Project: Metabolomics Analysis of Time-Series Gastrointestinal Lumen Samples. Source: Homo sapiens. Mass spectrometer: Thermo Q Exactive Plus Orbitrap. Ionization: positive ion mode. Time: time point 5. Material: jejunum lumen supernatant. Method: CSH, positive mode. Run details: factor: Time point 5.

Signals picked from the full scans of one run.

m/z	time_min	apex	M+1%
449.155	8.35	1.0e5	-
214.149	8.36	7.2e5	-
142.004	8.36	4.2e5	-
237.077	8.36	1.6e5	-
546.832	8.36	1.0e5	-
210.059	8.37	1.3e5	-
321.261	8.37	1.0e5	-
304.262	8.38	1.5e5	-
164.137	8.38	1.0e5	-
139.123	8.39	7.3e5	-
672.629	8.39	2.6e5	60
650.647	8.40	1.5e5	-
617.551	8.40	1.1e5	-
159.027	8.40	1.1e5	-
214.031	8.41	6.3e5	-
214.145	8.41	6.3e5	-
214.036	8.45	5.2e5	-
178.123	8.45	1.3e5	-
214.068	8.48	1.9e5	-
832.706	8.48	2.5e5	43
359.328	8.48	1.1e5	-
198.957	8.48	1.0e5	-
214.033	8.49	7.1e5	-
153.139	8.49	2.6e5	-
158.035	8.49	1.4e5	-
853.635	8.49	1.3e5	-
913.749	8.49	1.2e5	41
138.092	8.49	1.0e5	-
536.439	8.50	1.5e5	-
215.106	8.50	1.2e5	-
196.158	8.51	1.8e5	-
422.328	8.51	1.5e5	-
151.097	8.51	2.0e5	-
885.718	8.51	1.1e5	-
214.116	8.52	1.5e5	-
863.677	8.53	5.5e5	67
858.722	8.53	1.4e5	-
366.374	8.55	1.2e5	-
218.152	8.55	1.0e5	-
180.103	8.56	1.3e5	-
214.031	8.57	7.3e5	-
214.151	8.57	4.1e5	-
142.997	8.57	2.8e5	-
197.168	8.57	1.2e5	-
980.281	8.59	1.3e5	84
602.862	8.60	1.3e5	-
805.552	8.60	1.1e5	-
181.170	8.60	1.1e5	-
321.261	8.60	1.1e5	-
214.064	8.62	1.7e5	-
397.380	8.63	1.4e5	-
227.956	8.63	1.0e5	-
786.842	8.63	9.8e4	-
626.351	8.64	1.4e5	-
284.911	8.65	1.4e5	-
666.838	8.65	1.1e5	-
213.192	8.66	1.1e5	-
214.147	8.68	6.9e5	-
350.255	8.68	1.9e5	-
140.998	8.68	1.2e5	-
214.067	8.69	2.1e5	-
343.333	8.69	2.0e5	-
214.117	8.69	1.4e5	-
895.682	8.70	7.0e5	53
890.726	8.70	3.1e5	52
911.656	8.70	2.2e5	71
196.181	8.70	1.5e5	-
125.987	8.70	1.3e5	-
252.233	8.70	9.7e4	-
196.160	8.70	1.7e5	-
214.068	8.72	1.5e5	-
918.757	8.72	1.1e5	-
214.106	8.73	5.3e5	-
469.330	8.73	1.4e5	-
158.020	8.73	1.4e5	-
210.059	8.73	1.3e5	-
196.181	8.75	1.5e5	-
236.168	8.75	1.5e5	-
692.837	8.78	1.4e5	-
319.245	8.78	1.0e5	-
196.121	8.78	9.7e4	-
198.197	8.79	1.3e5	-
227.956	8.79	1.0e5	-
227.207	8.81	1.5e5	-
469.330	8.81	1.4e5	-
454.294	8.81	1.0e5	-
342.870	8.81	1.0e5	-
214.113	8.82	2.1e5	-
398.899	8.82	1.2e5	-
354.896	8.83	1.5e5	-
214.120	8.83	1.0e5	-
414.870	8.83	1.2e5	-
142.160	8.84	1.1e5	-
196.120	8.84	1.1e5	-
257.169	8.84	1.1e5	-
198.134	8.84	1.1e5	-
196.160	8.85	1.6e5	-
264.930	8.86	9.8e4	-
214.068	8.86	1.8e5	-
773.623	8.87	2.3e5	51
